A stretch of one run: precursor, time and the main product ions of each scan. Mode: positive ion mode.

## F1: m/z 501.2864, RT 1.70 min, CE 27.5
63.066 / 52
65.999 / 52
91.950 / 130
122.072 / 69
139.098 / 92
167.094 / 65
219.175 / 706
265.113 / 123
283.123 / 421
381.027 / 125
501.292 / 999

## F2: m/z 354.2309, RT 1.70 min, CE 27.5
51.955 / 19
91.950 / 30
91.955 / 21
92.016 / 25
243.212 / 22
277.841 / 23
354.234 / 999

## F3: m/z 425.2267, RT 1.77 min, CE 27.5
91.951 / 449
104.976 / 139
118.088 / 142
425.232 / 999

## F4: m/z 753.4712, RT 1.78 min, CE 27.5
76.079 / 70
89.060 / 171
91.949 / 140
91.954 / 149
133.087 / 128
195.223 / 75
196.035 / 76
258.189 / 80
276.041 / 73
348.274 / 65
367.211 / 105
443.022 / 72
753.477 / 999

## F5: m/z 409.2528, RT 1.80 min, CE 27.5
91.953 / 6
297.132 / 8
409.257 / 999

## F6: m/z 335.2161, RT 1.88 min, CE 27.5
91.953 / 27
105.016 / 7
199.089 / 8
227.866 / 7
286.337 / 7
335.220 / 999

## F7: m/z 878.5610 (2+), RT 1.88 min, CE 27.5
129.328 / 258
131.071 / 305
133.086 / 999
193.270 / 375
307.263 / 911
517.839 / 526
702.782 / 450
777.905 / 539
1319.785 / 594

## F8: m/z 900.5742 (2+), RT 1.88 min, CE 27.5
133.086 / 999
139.078 / 370
145.789 / 310
177.114 / 392
186.219 / 403
196.729 / 357
209.765 / 362
246.904 / 392
307.265 / 628
386.821 / 438
526.694 / 514
777.933 / 534
841.077 / 507
1588.801 / 660

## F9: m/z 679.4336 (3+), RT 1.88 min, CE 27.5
162.461 / 28
180.548 / 30
238.897 / 32
241.237 / 25
568.963 / 40
679.441 / 999
930.059 / 43
968.410 / 37
1195.911 / 54

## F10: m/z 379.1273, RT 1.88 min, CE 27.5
91.952 / 999
309.172 / 378
360.317 / 241

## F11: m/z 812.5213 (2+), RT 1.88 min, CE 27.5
133.086 / 999
137.277 / 268
142.895 / 228
153.054 / 252
157.238 / 282
160.136 / 270
271.203 / 310
280.211 / 397
285.205 / 388
307.262 / 913

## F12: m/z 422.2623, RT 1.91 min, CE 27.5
51.078 / 80
86.097 / 491
91.948 / 86
91.953 / 98
117.016 / 89
163.015 / 89
170.131 / 95
363.193 / 202
416.228 / 90
422.268 / 999

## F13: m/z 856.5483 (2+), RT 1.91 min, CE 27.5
133.086 / 999
142.788 / 257
157.025 / 286
177.113 / 366
187.841 / 279
249.445 / 303
282.454 / 302
285.104 / 313
294.474 / 387
307.264 / 945
400.751 / 432
606.693 / 371
809.553 / 438
1030.852 / 431

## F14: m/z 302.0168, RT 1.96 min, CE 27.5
70.065 / 146
91.950 / 177
112.100 / 999
186.046 / 330
212.026 / 240
217.027 / 280

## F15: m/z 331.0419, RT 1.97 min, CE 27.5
91.953 / 798
115.873 / 335
225.055 / 585
243.069 / 450
287.056 / 999
301.120 / 583

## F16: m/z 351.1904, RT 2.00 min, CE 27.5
79.884 / 615
91.949 / 752
119.978 / 695
130.145 / 650
235.039 / 863
307.024 / 999

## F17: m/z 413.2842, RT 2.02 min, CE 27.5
54.969 / 19
85.942 / 22
91.954 / 36
140.904 / 22
218.271 / 24
237.106 / 32
326.385 / 25
353.028 / 70
391.872 / 23
413.289 / 999

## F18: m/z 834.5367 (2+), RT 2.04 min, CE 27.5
133.086 / 999
146.516 / 222
152.004 / 228
166.310 / 239
177.112 / 449
215.875 / 269
227.828 / 265
247.767 / 328
307.266 / 623
778.033 / 423
1411.883 / 452

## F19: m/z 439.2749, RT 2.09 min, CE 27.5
91.952 / 34
219.153 / 31
219.175 / 999
221.111 / 253
439.280 / 97

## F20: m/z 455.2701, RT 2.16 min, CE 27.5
120.081 / 245
219.175 / 999
237.106 / 179
455.274 / 94

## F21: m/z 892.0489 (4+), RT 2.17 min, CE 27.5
302.914 / 487
445.000 / 527
1126.464 / 833
1592.392 / 999
1767.197 / 721
2020.339 / 940
2180.798 / 703

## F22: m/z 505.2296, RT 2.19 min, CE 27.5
61.950 / 200
61.953 / 190
91.951 / 999
146.982 / 497
325.968 / 284
344.070 / 242
370.391 / 241
505.230 / 548

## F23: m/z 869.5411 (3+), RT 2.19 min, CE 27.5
200.453 / 424
228.879 / 496
309.279 / 529
330.274 / 440
362.985 / 467
434.179 / 477
509.292 / 752
518.828 / 514
643.345 / 551
1418.056 / 619
1593.707 / 999

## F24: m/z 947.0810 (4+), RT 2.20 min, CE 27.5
259.550 / 551
285.935 / 601
308.790 / 508
309.282 / 864
336.525 / 684
442.180 / 625
518.012 / 668
561.333 / 786
845.190 / 729
1196.548 / 873
1624.226 / 769
2636.635 / 999
3380.540 / 983

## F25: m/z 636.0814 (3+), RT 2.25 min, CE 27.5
144.053 / 532
159.700 / 627
181.991 / 533
215.348 / 682
394.800 / 779
447.362 / 866
473.405 / 790
574.186 / 808
1122.900 / 991
1908.049 / 999

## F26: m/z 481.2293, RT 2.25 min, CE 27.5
91.948 / 246
91.954 / 323
104.107 / 238
146.982 / 649
184.074 / 319
335.259 / 142
481.234 / 999

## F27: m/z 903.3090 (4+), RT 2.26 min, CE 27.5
268.405 / 448
283.179 / 625
309.279 / 999
510.769 / 738
889.480 / 584
897.871 / 498

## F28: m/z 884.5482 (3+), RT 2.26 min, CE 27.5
281.248 / 520
309.280 / 996
360.122 / 536
406.938 / 571
509.389 / 999
513.674 / 618
527.250 / 619
681.526 / 587
756.866 / 674
916.795 / 642
1209.560 / 674
1523.147 / 633
1943.904 / 722
2043.038 / 905

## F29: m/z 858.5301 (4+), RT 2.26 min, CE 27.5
246.101 / 351
256.791 / 378
309.279 / 999
370.587 / 385
374.717 / 348
426.820 / 454
490.295 / 619
491.298 / 420
525.631 / 392
554.205 / 463
795.764 / 491
1477.701 / 537
1600.940 / 586
3395.517 / 554

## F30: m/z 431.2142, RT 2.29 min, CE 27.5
57.070 / 19
61.959 / 17
71.086 / 35
91.952 / 48
146.982 / 490
164.992 / 22
285.243 / 333
387.191 / 42
401.840 / 24
431.218 / 999

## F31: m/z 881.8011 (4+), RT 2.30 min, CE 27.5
241.109 / 463
283.173 / 457
304.522 / 475
309.280 / 999
310.282 / 534
327.202 / 549
368.547 / 430
531.706 / 519
740.418 / 570
862.542 / 604
3206.472 / 797

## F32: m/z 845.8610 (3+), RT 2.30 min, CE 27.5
177.113 / 571
198.181 / 496
281.249 / 939
290.499 / 572
303.233 / 905
309.280 / 701
486.294 / 696
582.049 / 684
611.932 / 706
1351.608 / 876
1876.274 / 895
2395.429 / 999

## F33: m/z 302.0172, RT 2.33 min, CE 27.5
76.905 / 175
91.950 / 679
112.100 / 999
229.996 / 266

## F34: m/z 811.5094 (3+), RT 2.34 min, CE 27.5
177.112 / 609
210.905 / 171
281.249 / 310
283.176 / 190
307.263 / 420
308.269 / 223
309.281 / 999
327.203 / 184
332.769 / 206
375.136 / 188
1197.164 / 294
1768.313 / 283
2154.550 / 281
2185.503 / 321

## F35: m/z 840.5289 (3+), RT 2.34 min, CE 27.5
175.832 / 245
177.112 / 808
184.073 / 264
238.416 / 215
281.249 / 332
287.150 / 287
307.265 / 552
309.280 / 999
384.089 / 235
415.257 / 323
472.556 / 269
490.297 / 307
604.077 / 275
2439.118 / 381

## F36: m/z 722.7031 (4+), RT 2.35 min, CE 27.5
307.263 / 735
309.280 / 877
763.660 / 999

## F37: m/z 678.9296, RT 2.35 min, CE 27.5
79.997 / 192
89.060 / 999
91.948 / 460
91.954 / 529
133.087 / 523
178.985 / 205
208.803 / 208
516.490 / 234

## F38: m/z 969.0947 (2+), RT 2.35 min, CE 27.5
133.086 / 999
151.072 / 250
161.841 / 252
177.113 / 298
215.778 / 342
248.283 / 346
301.538 / 386
551.072 / 413
692.129 / 461
706.245 / 491
838.354 / 428

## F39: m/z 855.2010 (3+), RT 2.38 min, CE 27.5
177.112 / 722
221.139 / 189
281.248 / 376
283.176 / 236
307.264 / 660
309.278 / 999
327.201 / 257
331.784 / 179
541.408 / 182
613.554 / 202
690.584 / 237
744.115 / 224
1773.833 / 223
1818.293 / 265

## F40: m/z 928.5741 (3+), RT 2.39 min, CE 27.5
221.140 / 327
307.264 / 999
309.280 / 675
383.841 / 443
632.377 / 488
648.243 / 493
1592.895 / 529
1874.609 / 546

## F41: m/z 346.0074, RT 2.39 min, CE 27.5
91.952 / 617
157.039 / 353
210.044 / 400
243.121 / 344
291.974 / 422
299.029 / 450
302.031 / 999

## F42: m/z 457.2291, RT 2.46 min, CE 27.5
91.951 / 127
103.883 / 55
133.945 / 54
146.982 / 373
311.259 / 269
457.234 / 999

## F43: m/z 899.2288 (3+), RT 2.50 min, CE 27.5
199.097 / 183
239.150 / 241
272.762 / 152
283.178 / 279
287.150 / 258
307.264 / 775
308.268 / 173
309.279 / 999
310.284 / 220
327.203 / 250
760.082 / 211
766.313 / 198
772.462 / 179
1217.940 / 185

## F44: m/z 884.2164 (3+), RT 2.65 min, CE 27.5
195.124 / 104
199.097 / 97
233.114 / 116
239.150 / 185
283.176 / 284
307.264 / 999
309.281 / 706
310.286 / 135
327.204 / 253
371.232 / 152
526.548 / 131
781.052 / 153
940.626 / 149
2540.866 / 168

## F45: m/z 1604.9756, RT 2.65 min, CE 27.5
146.983 / 50
483.250 / 999
507.250 / 523
507.317 / 42
542.323 / 636
566.324 / 242
1406.258 / 38
1474.955 / 36

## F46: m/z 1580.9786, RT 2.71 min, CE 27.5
146.982 / 50
483.250 / 999
534.359 / 37
542.323 / 694

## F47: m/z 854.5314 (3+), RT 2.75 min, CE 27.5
177.113 / 556
221.140 / 125
239.150 / 134
243.122 / 139
283.177 / 248
287.153 / 129
307.264 / 688
309.279 / 999
310.285 / 134
327.204 / 160
549.993 / 123
576.090 / 129
589.284 / 140
1046.950 / 153

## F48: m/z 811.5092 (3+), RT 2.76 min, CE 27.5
175.097 / 58
177.113 / 285
221.139 / 44
239.149 / 57
283.177 / 80
283.264 / 65
287.149 / 42
307.263 / 74
309.279 / 999
310.284 / 166
327.203 / 46
331.177 / 41
371.229 / 50
415.253 / 51

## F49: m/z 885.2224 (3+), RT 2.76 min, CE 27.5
195.123 / 60
221.139 / 72
239.150 / 94
265.254 / 41
283.176 / 93
283.266 / 48
287.151 / 42
307.264 / 102
309.279 / 999
310.283 / 281
327.203 / 100
371.231 / 65
419.229 / 59
1259.941 / 41

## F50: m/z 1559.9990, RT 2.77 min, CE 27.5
160.396 / 205
161.750 / 184
164.582 / 203
184.074 / 969
381.510 / 345
483.252 / 648
520.345 / 999
521.346 / 501
542.325 / 516
635.396 / 363
1261.486 / 363

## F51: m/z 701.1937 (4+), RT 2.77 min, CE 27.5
204.751 / 93
214.033 / 111
238.417 / 112
283.264 / 144
309.279 / 999
310.285 / 171
452.967 / 112
619.933 / 129
654.999 / 157
858.467 / 150
1084.258 / 141
2179.265 / 155

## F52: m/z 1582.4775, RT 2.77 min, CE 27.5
146.981 / 46
333.842 / 43
483.249 / 999
484.254 / 378
521.306 / 43
534.356 / 50
542.324 / 536
543.328 / 337
684.711 / 47
727.922 / 50
796.783 / 46
866.193 / 46
1285.108 / 61
1464.173 / 52

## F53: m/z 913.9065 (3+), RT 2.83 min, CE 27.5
221.139 / 62
239.150 / 64
283.177 / 80
287.150 / 37
307.265 / 80
309.280 / 999
310.283 / 252
311.289 / 44
327.202 / 101
371.231 / 37
375.205 / 35
415.254 / 38
463.255 / 36

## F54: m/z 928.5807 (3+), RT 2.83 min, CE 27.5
221.139 / 49
239.149 / 48
283.177 / 60
309.280 / 999
310.282 / 140
327.203 / 70
371.228 / 65
415.256 / 30

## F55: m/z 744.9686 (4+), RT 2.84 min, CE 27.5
239.149 / 56
283.177 / 78
283.264 / 55
284.266 / 48
309.280 / 999
310.283 / 147
327.205 / 68
415.259 / 62
459.278 / 48
1098.736 / 49
1477.019 / 51
1594.825 / 52
1759.529 / 56
2677.044 / 58

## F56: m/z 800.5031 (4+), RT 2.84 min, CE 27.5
221.139 / 48
239.149 / 44
243.122 / 30
283.176 / 77
309.279 / 999
309.315 / 44
310.283 / 192
327.203 / 69
371.230 / 57
415.254 / 54
547.331 / 31
1681.187 / 32

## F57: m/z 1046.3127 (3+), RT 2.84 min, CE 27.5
288.902 / 105
307.265 / 260
309.280 / 999
310.281 / 135
371.225 / 108
401.522 / 121
509.262 / 178
1028.188 / 146

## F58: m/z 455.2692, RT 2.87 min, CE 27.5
85.053 / 238
120.081 / 329
146.060 / 134
152.053 / 182
175.088 / 63
176.095 / 52
189.103 / 136
203.118 / 485
235.091 / 873
236.099 / 726
237.106 / 67
343.148 / 57
399.211 / 999
455.274 / 65

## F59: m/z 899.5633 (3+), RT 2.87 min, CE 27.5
195.123 / 37
221.139 / 38
239.149 / 45
283.176 / 61
309.280 / 999
310.283 / 161
327.202 / 61
331.176 / 38
371.230 / 38
419.230 / 38

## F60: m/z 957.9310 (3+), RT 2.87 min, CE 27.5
221.139 / 54
239.150 / 40
283.176 / 64
307.265 / 146
308.267 / 38
309.280 / 999
310.282 / 139
327.202 / 63
375.204 / 32
419.233 / 32
463.255 / 41
507.281 / 35
551.312 / 36

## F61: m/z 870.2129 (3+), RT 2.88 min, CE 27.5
199.097 / 41
221.139 / 54
239.149 / 69
243.123 / 46
283.176 / 89
307.263 / 133
309.280 / 999
310.283 / 159
327.201 / 72
331.176 / 37
371.228 / 57
375.203 / 40
415.255 / 46
463.255 / 44

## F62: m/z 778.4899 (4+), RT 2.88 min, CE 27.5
221.140 / 38
239.150 / 58
283.177 / 64
283.265 / 50
309.280 / 999
310.283 / 204
327.203 / 50
331.177 / 56
371.230 / 63
415.256 / 39
2814.010 / 33

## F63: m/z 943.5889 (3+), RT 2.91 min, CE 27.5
195.124 / 30
239.150 / 49
283.177 / 55
309.280 / 999
310.284 / 155
327.203 / 59
371.229 / 36
375.203 / 36
415.254 / 36
459.284 / 35
463.257 / 44
507.287 / 33

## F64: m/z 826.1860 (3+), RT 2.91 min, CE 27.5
177.113 / 249
195.123 / 46
221.139 / 53
239.149 / 83
243.122 / 47
283.176 / 96
283.265 / 67
287.151 / 54
307.265 / 124
309.280 / 999
310.282 / 183
327.201 / 80
375.204 / 61
419.229 / 59

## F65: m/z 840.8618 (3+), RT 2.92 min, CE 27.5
175.097 / 43
177.113 / 198
184.074 / 90
199.097 / 40
239.149 / 47
243.124 / 40
283.176 / 75
283.264 / 59
309.280 / 999
310.283 / 167
327.203 / 50
331.176 / 44
371.230 / 40
419.228 / 42

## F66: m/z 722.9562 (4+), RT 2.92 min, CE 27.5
221.139 / 55
239.150 / 61
243.125 / 37
283.177 / 52
283.266 / 93
287.147 / 36
293.633 / 32
309.280 / 999
309.315 / 64
310.284 / 164
327.204 / 65
459.281 / 39
928.040 / 37
1030.848 / 39

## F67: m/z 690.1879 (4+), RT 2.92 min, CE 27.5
309.281 / 999
310.284 / 194
384.636 / 89
424.690 / 103
1258.520 / 123
1897.130 / 129
2613.823 / 132

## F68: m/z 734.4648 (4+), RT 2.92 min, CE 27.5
221.139 / 45
239.150 / 55
283.177 / 53
283.264 / 103
287.149 / 36
309.279 / 999
310.283 / 211
327.200 / 39
415.255 / 32
459.282 / 37
2441.646 / 37

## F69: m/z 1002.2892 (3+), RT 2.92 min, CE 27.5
239.149 / 49
283.175 / 56
307.264 / 248
308.268 / 58
309.279 / 999
310.284 / 182
327.202 / 62
371.232 / 51
415.257 / 57
463.258 / 62
1754.123 / 57
2027.001 / 54
2378.792 / 53
2418.138 / 52

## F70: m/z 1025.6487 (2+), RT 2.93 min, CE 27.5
146.982 / 180
309.280 / 353
313.276 / 159
459.249 / 764
471.250 / 404
518.324 / 999
518.390 / 113
521.691 / 110
530.318 / 414
556.912 / 108
888.255 / 104
1019.200 / 110
1431.570 / 115
1450.948 / 132

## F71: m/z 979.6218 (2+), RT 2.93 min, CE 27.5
155.070 / 182
177.112 / 553
225.208 / 146
283.264 / 459
307.265 / 999
309.281 / 889
327.201 / 274
518.328 / 199
605.007 / 172
649.581 / 163
789.604 / 187
987.347 / 182
1085.989 / 192
1611.269 / 211

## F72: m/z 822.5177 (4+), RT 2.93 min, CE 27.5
283.176 / 102
309.279 / 999
310.283 / 247
327.201 / 82
371.228 / 62
375.206 / 43
400.739 / 31
459.288 / 33
507.282 / 58
559.099 / 43
595.206 / 46
674.938 / 40

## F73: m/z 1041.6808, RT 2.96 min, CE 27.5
86.097 / 39
104.107 / 217
184.074 / 999
496.341 / 46
528.345 / 34
546.357 / 124

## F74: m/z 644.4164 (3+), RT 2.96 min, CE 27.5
133.086 / 973
177.112 / 253
283.176 / 317
307.263 / 999
309.279 / 515
501.151 / 277
551.305 / 250
562.349 / 309
674.534 / 279
1369.565 / 355
1586.933 / 341
1644.981 / 368
1668.773 / 336
1910.894 / 384

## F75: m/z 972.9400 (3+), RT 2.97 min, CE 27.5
239.150 / 32
283.177 / 45
309.279 / 999
310.282 / 141
327.202 / 47
518.328 / 36

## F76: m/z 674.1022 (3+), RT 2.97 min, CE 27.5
177.113 / 461
286.156 / 111
307.264 / 999
308.267 / 217
309.281 / 338
318.559 / 111
378.454 / 119
485.903 / 125
577.495 / 156
791.596 / 135
876.008 / 127
1578.169 / 184
1709.329 / 150
1882.776 / 166

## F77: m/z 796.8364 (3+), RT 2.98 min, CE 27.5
175.097 / 53
177.113 / 190
195.124 / 36
199.097 / 37
221.139 / 43
239.149 / 60
243.123 / 44
283.177 / 50
283.264 / 84
287.150 / 30
309.279 / 999
310.283 / 174
327.202 / 69
331.175 / 49

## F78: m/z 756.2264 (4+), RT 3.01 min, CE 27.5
221.139 / 41
239.149 / 64
243.123 / 37
283.176 / 92
287.151 / 39
309.280 / 999
310.283 / 137
327.202 / 63
371.228 / 33
375.203 / 40
1613.978 / 33
2342.817 / 32

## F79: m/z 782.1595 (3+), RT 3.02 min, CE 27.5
175.097 / 55
177.113 / 207
195.123 / 59
199.097 / 56
239.150 / 92
243.123 / 58
283.177 / 110
283.264 / 101
287.150 / 80
307.263 / 190
309.280 / 999
310.284 / 135
327.203 / 65
331.178 / 57

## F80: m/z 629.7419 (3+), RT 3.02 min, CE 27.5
133.086 / 999
139.285 / 221
139.633 / 309
153.378 / 231
195.986 / 386
256.798 / 350
284.710 / 360
307.264 / 703
381.157 / 366
392.035 / 443
741.033 / 446
1322.708 / 465
1693.587 / 492

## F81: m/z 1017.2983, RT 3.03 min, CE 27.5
86.097 / 37
89.060 / 36
104.107 / 225
184.074 / 999
478.330 / 33
496.341 / 127
522.357 / 42

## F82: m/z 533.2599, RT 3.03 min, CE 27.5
61.012 / 340
91.950 / 999
91.955 / 458
179.917 / 442
203.762 / 450
533.262 / 593

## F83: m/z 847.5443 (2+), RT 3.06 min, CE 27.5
123.117 / 56
131.070 / 75
133.086 / 852
155.071 / 84
175.097 / 75
177.113 / 268
283.263 / 284
284.268 / 72
307.264 / 999
309.281 / 115
327.202 / 63
333.279 / 60
375.203 / 90
1288.657 / 58

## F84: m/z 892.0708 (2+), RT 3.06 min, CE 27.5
131.070 / 78
133.086 / 975
155.070 / 105
175.096 / 80
177.113 / 307
221.140 / 66
283.176 / 58
283.265 / 147
307.264 / 999
308.267 / 159
309.279 / 178
327.202 / 70
1306.513 / 59
1308.028 / 57

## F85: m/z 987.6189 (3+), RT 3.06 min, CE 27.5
209.366 / 33
239.150 / 62
256.533 / 33
283.179 / 68
287.151 / 44
309.280 / 999
310.283 / 187
327.202 / 65
371.232 / 45
419.229 / 36
788.246 / 40
845.634 / 40

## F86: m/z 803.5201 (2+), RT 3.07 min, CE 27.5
133.086 / 982
137.060 / 85
155.071 / 105
177.113 / 292
239.150 / 135
283.263 / 321
284.268 / 126
287.151 / 106
307.264 / 999
309.282 / 188
1184.636 / 100
1204.266 / 82
1290.727 / 102
1292.561 / 93

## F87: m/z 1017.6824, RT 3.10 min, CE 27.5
86.097 / 32
104.107 / 227
184.074 / 999
478.331 / 35
496.341 / 138
522.357 / 42

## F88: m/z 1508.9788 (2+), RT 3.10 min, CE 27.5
459.249 / 564
510.358 / 47
518.323 / 999
1013.657 / 122

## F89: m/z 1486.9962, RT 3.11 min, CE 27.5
104.107 / 634
184.074 / 649
478.331 / 168
496.341 / 999

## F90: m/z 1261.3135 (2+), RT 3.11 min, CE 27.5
459.249 / 747
510.356 / 35
518.323 / 999
519.326 / 49
1013.665 / 98

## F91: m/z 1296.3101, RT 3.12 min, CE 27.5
91.953 / 144
104.107 / 999
133.086 / 301
146.983 / 81
177.113 / 105
309.281 / 540
365.878 / 69
384.858 / 64
459.249 / 578
460.254 / 95
518.323 / 604
519.327 / 151
672.863 / 64
1018.505 / 72

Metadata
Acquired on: Thermo Q Exactive Orbitrap
Run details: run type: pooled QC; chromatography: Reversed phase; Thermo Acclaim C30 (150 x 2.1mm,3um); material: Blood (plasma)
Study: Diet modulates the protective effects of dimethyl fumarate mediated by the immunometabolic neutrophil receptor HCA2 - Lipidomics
